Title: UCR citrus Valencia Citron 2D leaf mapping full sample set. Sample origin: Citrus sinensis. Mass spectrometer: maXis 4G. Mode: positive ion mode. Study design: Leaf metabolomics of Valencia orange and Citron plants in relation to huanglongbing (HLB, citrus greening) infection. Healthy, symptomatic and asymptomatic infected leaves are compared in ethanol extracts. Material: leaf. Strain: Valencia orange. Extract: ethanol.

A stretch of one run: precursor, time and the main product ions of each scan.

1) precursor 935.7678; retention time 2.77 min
303.0845; 100% / 153.0181; 41% / 667.1558; 39% / 377.0480; 34% / 304.0906; 32% / 630.6644; 26% / 359.0441; 26% / 631.1648; 25% /
630.1686; 22% / 465.1489; 20% / 401.0775; 17% / 179.0354; 15% / 263.0549; 14% / 340.0762; 14% / 649.1572; 14% / 261.0529; 13% /
301.0786; 13% / 195.0322; 12% / 206.9955; 12% / 345.0977; 12% / 521.0952; 12% / 685.1617; 11% / 177.0555; 10% / 331.0904; 10% /
190.9997; 10% / 305.0904; 10% / 287.0603; 10% / 396.0735; 10% / 479.1407; 10% / 85.0236; 9% / 449.1513; 9% / 649.1061; 9% /
668.1561; 8% / 504.0815; 8% / 668.1375; 8% / 669.1599; 8%

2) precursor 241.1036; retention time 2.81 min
241.1043; 100% / 145.0237; 3%

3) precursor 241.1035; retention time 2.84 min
241.1016; 100% / 163.1139; 4% / 95.0837; 4% / 154.0880; 3% / 168.0268; 3% / 195.9637; 3% / 207.0250; 3% / 183.1353; 2% /
185.9872; 2%

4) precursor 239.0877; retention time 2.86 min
239.0875; 100% / 123.0806; 7% / 165.1088; 6% / 130.9667; 5% / 141.0865; 5% / 136.0442; 4% / 200.1072; 4% / 105.0687; 4% /
114.0591; 3%

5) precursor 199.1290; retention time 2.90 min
199.1271; 100% / 183.1348; 12% / 141.0885; 7% / 81.0670; 6% / 156.1466; 6% / 176.9534; 6% / 122.1023; 5% / 110.9590; 4% /
156.1303; 4% / 159.1202; 4% / 128.9468; 4% / 153.9485; 4% / 139.0656; 3% / 158.9624; 3% / 95.0830; 2%

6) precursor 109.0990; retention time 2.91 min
109.0996; 100% / 79.0537; 11%

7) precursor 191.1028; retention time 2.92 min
191.1033; 100% / 167.0530; 25% / 180.0626; 17% / 149.0476; 12% / 91.0566; 12% / 144.9802; 12% / 167.0730; 12% / 97.1054; 11% /
128.0773; 10% / 165.0233; 10% / 101.0578; 10% / 169.0569; 10% / 148.0862; 6% / 114.9524; 5%

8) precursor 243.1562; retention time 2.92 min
243.1568; 100% / 241.1062; 9% / 136.9415; 7% / 227.1890; 5% / 153.1268; 4% / 123.1128; 4%

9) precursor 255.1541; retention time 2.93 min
255.1558; 100% / 222.0450; 13% / 125.9566; 12% / 153.0954; 11% / 151.1017; 8% / 177.0555; 8% / 219.0219; 8% / 82.0710; 7% /
252.0784; 7% / 201.0548; 5%

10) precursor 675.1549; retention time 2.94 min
675.1589; 100% / 353.0291; 39% / 329.0901; 16% / 347.0850; 16% / 349.0838; 15% / 589.0869; 12% / 434.2213; 11% / 531.1146; 10% /
206.1268; 10% / 495.2372; 10% / 532.0863; 10% / 86.0943; 9% / 133.0993; 9% / 156.0884; 9% / 235.0228; 9% / 257.0069; 9% /
314.1015; 9% / 187.1052; 9% / 207.0744; 9% / 403.2500; 8% / 81.0353; 8% / 130.0730; 8% / 269.0594; 8% / 279.0623; 8% /
439.0563; 8% / 614.1569; 8% / 626.2703; 8% / 181.0846; 7% / 223.0738; 7% / 500.1855; 7% / 514.1694; 7% / 617.1172; 7% /
351.0958; 7% / 387.1466; 7% / 396.0703; 7% / 651.4052; 7%

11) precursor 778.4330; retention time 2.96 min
778.4360; 100% / 306.1921; 10% / 480.2369; 10% / 237.1358; 8% / 761.4169; 7% / 309.1989; 7% / 750.4428; 6% / 177.0542; 5% /
351.2097; 5% / 406.2333; 5% / 690.3826; 5% / 452.2366; 5% / 169.0898; 5% / 334.1815; 4% / 339.2041; 4% / 391.2128; 4% /
343.0648; 4% / 491.1467; 4% / 212.1402; 4% / 481.2507; 4% / 662.3868; 4% / 238.1371; 4% / 282.1488; 4% / 648.3098; 4% /
271.0845; 4% / 297.0915; 4% / 775.2888; 4% / 595.1938; 4% / 621.1895; 4% / 497.2508; 3% / 141.0957; 3% / 192.1183; 3% /
648.3444; 3% / 267.0067; 3% / 385.1798; 3% / 144.0777; 3%

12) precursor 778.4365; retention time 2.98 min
778.4382; 100% / 761.4312; 7% / 167.1175; 6% / 662.3779; 5% / 265.1652; 5% / 294.1531; 4% / 334.1755; 4% / 553.2391; 4% /
577.2949; 4% / 352.2163; 4% / 627.1759; 4% / 237.1309; 4% / 563.3108; 4% / 663.3520; 4% / 654.3883; 4% / 775.3176; 4% /
290.1325; 3% / 750.4374; 3% / 480.2171; 3% / 650.3431; 3% / 306.1945; 3% / 423.2494; 3% / 151.0831; 3% / 208.9875; 3% /
212.1447; 3% / 168.0704; 3% / 468.2710; 3% / 244.1046; 3% / 321.0453; 3% / 342.1665; 3% / 353.2281; 3% / 409.2011; 3% /
584.3268; 3% / 225.0906; 2% / 300.0996; 2% / 317.0660; 2%

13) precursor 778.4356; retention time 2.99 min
778.4387; 100% / 333.0536; 17% / 193.1660; 16% / 130.0653; 14% / 471.0724; 14% / 215.1259; 13% / 194.1276; 13% / 690.3546; 12% /
750.4764; 12% / 163.0404; 12% / 266.0765; 12% / 692.4236; 12% / 761.4452; 12% / 237.1503; 11% / 733.3761; 11% / 187.0527; 11% /
246.0323; 11% / 501.0641; 11% / 700.3970; 11% / 199.0325; 10% / 417.0147; 10% / 733.4265; 9% / 180.0817; 9% / 458.1372; 9% /
718.2056; 9% / 99.0328; 9% / 264.0884; 9% / 399.0762; 9% / 443.1129; 9% / 466.1238; 9% / 480.2401; 9% / 572.1431; 9% /
772.3817; 9% / 479.1517; 8% / 519.1782; 8% / 751.1550; 8%

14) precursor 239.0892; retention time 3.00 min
87.0800; 100% / 141.0176; 37% / 147.1273; 34% / 178.0906; 34% / 145.1272; 31% / 137.0977; 29% / 221.1721; 29% / 119.0844; 23% /
179.1244; 23% / 163.9923; 21% / 239.0880; 21% / 131.0519; 17%

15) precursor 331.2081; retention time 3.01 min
331.2081; 100% / 329.1926; 23%

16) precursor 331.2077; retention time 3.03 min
331.2077; 100% / 329.1922; 25%

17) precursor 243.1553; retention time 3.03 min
243.1568; 100% / 173.9766; 6% / 154.9646; 6% / 207.1364; 5% / 221.9745; 5% / 182.1518; 4% / 208.1374; 4% / 109.0606; 4% /
150.0972; 4%

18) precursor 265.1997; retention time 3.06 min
117.0892; 100% / 99.0766; 23% / 265.2032; 15% / 174.0843; 11% / 160.0520; 8% / 101.0918; 7% / 175.1315; 6% / 131.1024; 6% /
141.0742; 5% / 118.0901; 5% / 209.1487; 5% / 179.0678; 5% / 219.1698; 3%

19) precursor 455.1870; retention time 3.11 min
455.1834; 100% / 369.1548; 60% / 370.1510; 25% / 121.0590; 9% / 180.9868; 9% / 453.1745; 9% / 242.1086; 9% / 174.9657; 8% /
191.9996; 7% / 144.9930; 7% / 215.1217; 7% / 117.0326; 7% / 309.1341; 7% / 371.1575; 7% / 277.0957; 6% / 283.0915; 6% /
453.2113; 6% / 394.9937; 6% / 423.3526; 5% / 437.1526; 5%

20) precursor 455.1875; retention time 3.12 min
455.1876; 100% / 369.1505; 90% / 370.1508; 25% / 140.1134; 18% / 309.1415; 15% / 105.0789; 13% / 383.6613; 13% / 305.1162; 12% /
243.0084; 11% / 313.1011; 11% / 325.1252; 11% / 359.6531; 10% / 435.6603; 10% / 274.0742; 9% / 173.0404; 8% / 304.0734; 8% /
413.9600; 8% / 240.0547; 8% / 280.1408; 8% / 371.1703; 8% / 453.1555; 8% / 191.1423; 7% / 440.2066; 7% / 283.0802; 7% /
328.0890; 7% / 378.8482; 7% / 94.0671; 6% / 177.0525; 6% / 293.0706; 6% / 320.0616; 5%

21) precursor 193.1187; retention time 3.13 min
193.1187; 100% / 135.0372; 5% / 123.9646; 4%

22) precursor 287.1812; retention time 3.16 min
287.1819; 100% / 285.1664; 26% / 159.1063; 5% / 145.0234; 4% / 177.0624; 4% / 194.1262; 4% / 260.0526; 4% / 247.0848; 3% /
283.1185; 3% / 182.0936; 3% / 265.0351; 2% / 285.0300; 2%

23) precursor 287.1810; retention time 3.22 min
287.1839; 100% / 285.1624; 23% / 235.0748; 6% / 123.0431; 5% / 266.1155; 5% / 285.0058; 5% / 257.0277; 5% / 269.1770; 4% /
182.0750; 4% / 274.9734; 4% / 269.0822; 4%

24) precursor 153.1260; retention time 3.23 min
153.1260; 100% / 131.9760; 9% / 136.0166; 8% / 95.0869; 6% / 137.0934; 4%

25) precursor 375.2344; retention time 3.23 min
375.2340; 100% / 373.2134; 28% / 149.0537; 8% / 317.0276; 8% / 255.1128; 8% / 171.1387; 8% / 175.0999; 7% / 243.0938; 7% /
199.1331; 6% / 268.1014; 6% / 225.0865; 6% / 308.1132; 6% / 95.0853; 6% / 177.0551; 5% / 210.0421; 5% / 109.0639; 5% /
263.0732; 5% / 360.2231; 5% / 203.1772; 4% / 215.1058; 4% / 295.1021; 4% / 302.0402; 4% / 146.0310; 4% / 207.1305; 4% /
213.1062; 4% / 316.0840; 4%

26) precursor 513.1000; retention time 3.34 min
513.1030; 100% / 177.0529; 59% / 215.0231; 17% / 207.0768; 17% / 277.1380; 16% / 301.0856; 16% / 201.1753; 15% / 232.1284; 15% /
394.6980; 15% / 145.0232; 14% / 105.0121; 13% / 90.0420; 12% / 145.0381; 12% / 246.1031; 12% / 477.1909; 12% / 213.1654; 11% /
337.0424; 11% / 159.1138; 11% / 188.9458; 11% / 317.1469; 11% / 436.3452; 11% / 220.1393; 11% / 271.1422; 11% / 338.0552; 11% /
469.2417; 11% / 435.1416; 10% / 303.0548; 10% / 149.0967; 9% / 161.1273; 9% / 131.0465; 9% / 275.0482; 9% / 284.0852; 9% /
97.0276; 8% / 196.0398; 8% / 349.0939; 8% / 165.0833; 8%

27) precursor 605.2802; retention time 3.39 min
281.1712; 100% / 443.2288; 41% / 207.0636; 37% / 425.2124; 37% / 605.2790; 31% / 282.1813; 28% / 189.1262; 19% / 323.1820; 19% /
207.1388; 17% / 333.2086; 17% / 361.2148; 17% / 603.1833; 16% / 351.1841; 15% / 93.0669; 15% / 265.1920; 14% / 305.1272; 13% /
444.2198; 13% / 546.8151; 13% / 177.0506; 13% / 426.2216; 13% / 443.1374; 13% / 85.0255; 12% / 407.2048; 12% / 115.0366; 11% /
145.0267; 11% / 287.1926; 11% / 121.0614; 11% / 337.1992; 10% / 119.0885; 10% / 219.0190; 10% / 263.0002; 10% / 303.0786; 10% /
115.0739; 10% / 178.0659; 10% / 424.3341; 10% / 338.2309; 9%

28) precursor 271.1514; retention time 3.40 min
271.1515; 100% / 261.1010; 13% / 227.0159; 11% / 219.1398; 11% / 269.1909; 10% / 177.0092; 10% / 195.1004; 9% / 269.1670; 9% /
177.1174; 9% / 237.1361; 9% / 235.1227; 8% / 236.1382; 8% / 88.9696; 6% / 229.0609; 4%

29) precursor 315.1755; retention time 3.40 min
315.1743; 100% / 285.0349; 14% / 145.0274; 13% / 149.0544; 13% / 177.0456; 12% / 193.0627; 12% / 117.0322; 11% / 81.0717; 10% /
257.1063; 10% / 147.0252; 8% / 313.1867; 8% / 255.0706; 8% / 267.0049; 8% / 257.0343; 7% / 313.1634; 7% / 211.0352; 7% /
265.0461; 7% / 179.0033; 5% / 131.0461; 5% / 287.1404; 5%

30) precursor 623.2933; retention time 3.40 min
281.1755; 100% / 282.1749; 28% / 621.3077; 11% / 283.1750; 10% / 163.0595; 8% / 95.0797; 8% / 443.1983; 7% / 577.3193; 7% /
93.0676; 7% / 133.0976; 7% / 153.0850; 6% / 171.1148; 6% / 461.3155; 6% / 147.1174; 6% / 127.0359; 5% / 347.0762; 5% /
504.1368; 5% / 121.1027; 5% / 135.0702; 5% / 146.0198; 5% / 190.1394; 5% / 408.2857; 5% / 237.0647; 5% / 517.0352; 5% /
620.2715; 4% / 182.0626; 4% / 207.1402; 4% / 401.1785; 4% / 181.1050; 4% / 284.1814; 4% / 369.1384; 4% / 373.2550; 4% /
95.0489; 4% / 145.0485; 4% / 275.0881; 4% / 322.1014; 4%

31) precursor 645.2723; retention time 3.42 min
645.2701; 100% / 177.0510; 12% / 420.1068; 10% / 483.2263; 10% / 377.1209; 8% / 287.0503; 8% / 187.0717; 8% / 255.0018; 8% /
386.1659; 8% / 304.0627; 7% / 105.0177; 7% / 191.0729; 7% / 484.1981; 7% / 521.1494; 7% / 169.0710; 6% / 238.0368; 6% /
628.7194; 6% / 642.3033; 6% / 210.0804; 6% / 311.0944; 6% / 327.0876; 6% / 426.2731; 6% / 470.0567; 6% / 484.2516; 6% /
365.1057; 5% / 405.1261; 5% / 513.1539; 5% / 625.1793; 5% / 213.0330; 5% / 259.0716; 5% / 335.1289; 5% / 401.2522; 5% /
485.2446; 5% / 172.1178; 5% / 558.6848; 5% / 270.1024; 4%

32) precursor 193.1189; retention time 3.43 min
193.1204; 100% / 143.0905; 16% / 134.1042; 11% / 150.0859; 10% / 107.0909; 9% / 123.0818; 9% / 180.0704; 8% / 89.0574; 7% /
119.0877; 6% / 151.9736; 6%

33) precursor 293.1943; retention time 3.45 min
101.0576; 100% / 131.0403; 14% / 148.0467; 13% / 128.0607; 12% / 284.1654; 12% / 117.0870; 11% / 265.0065; 10% / 111.1108; 8% /
125.9591; 7% / 179.1400; 6% / 149.0538; 5%

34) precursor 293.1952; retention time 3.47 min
101.0580; 100% / 102.0634; 13% / 274.1794; 12% / 217.1641; 11% / 293.1915; 10% / 171.0869; 9% / 193.1121; 9% / 258.1041; 8% /
227.0125; 7% / 191.0552; 6%

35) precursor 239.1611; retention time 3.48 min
239.1615; 100% / 165.1262; 16% / 145.1015; 15% / 139.1104; 12% / 196.0874; 12% / 223.1247; 12% / 123.1082; 10% / 221.1508; 10% /
87.0797; 9% / 177.0004; 5%

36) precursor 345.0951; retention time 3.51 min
345.0992; 100% / 297.0248; 44% / 343.2036; 40% / 214.1162; 39% / 157.0686; 34% / 312.0620; 31% / 91.0489; 29% / 176.9779; 26% /
197.0121; 26% / 231.0812; 26% / 315.0599; 26% / 119.0463; 23% / 282.2072; 19%

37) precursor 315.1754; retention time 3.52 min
315.1765; 100% / 313.1582; 52% / 313.1969; 21% / 149.0556; 4% / 105.0321; 3% / 177.0533; 3% / 255.1454; 3% / 169.1315; 3% /
181.1233; 3% / 143.0065; 2% / 305.1435; 2% / 308.1149; 2% / 197.1120; 2% / 296.0517; 2% / 189.0429; 2% / 145.0564; 2% /
175.0810; 2% / 176.8227; 2% / 238.1221; 2% / 295.0145; 2% / 166.0901; 2% / 204.9989; 2% / 161.0092; 2% / 294.1070; 2% /
193.1140; 2% / 262.9925; 2% / 294.1498; 2% / 102.0933; 2% / 104.9575; 2% / 158.9995; 2% / 202.0607; 2% / 215.0983; 2% /
293.1274; 2% / 303.0470; 2% / 155.0973; 2% / 199.0750; 2%

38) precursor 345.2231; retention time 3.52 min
345.2224; 100% / 343.2093; 29% / 175.0397; 13% / 193.0131; 9% / 294.2115; 7% / 312.0623; 7% / 305.0275; 6% / 130.9642; 6% /
137.0568; 6% / 231.0675; 6% / 212.0207; 5% / 343.1515; 5% / 271.1500; 5% / 255.0599; 4% / 252.0409; 3%

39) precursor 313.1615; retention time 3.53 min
313.1610; 100% / 311.1467; 5% / 311.1793; 5% / 177.0507; 3% / 266.9989; 3% / 203.0680; 3% / 222.1027; 3% / 98.9732; 3% /
213.0472; 3% / 224.0643; 3% / 167.1150; 3% / 84.9599; 2% / 178.0187; 2% / 279.1234; 2% / 121.0943; 2% / 147.0466; 2% /
250.0836; 2% / 265.0724; 2% / 273.8374; 2% / 284.2023; 2% / 302.1230; 2% / 97.1018; 2% / 177.0021; 2% / 255.1435; 2% /
310.1668; 2% / 91.0317; 2% / 107.0486; 2% / 123.0452; 2% / 289.1391; 2% / 300.1948; 2% / 102.0842; 2% / 173.0146; 2% /
198.0817; 2% / 193.1336; 2% / 207.0625; 2% / 307.0784; 2%

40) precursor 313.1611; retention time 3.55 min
313.1610; 100% / 177.0514; 5% / 149.0541; 4% / 311.1786; 4% / 288.9247; 4% / 214.9311; 3% / 223.0572; 3% / 245.0459; 3% /
311.2096; 3% / 162.9923; 2%
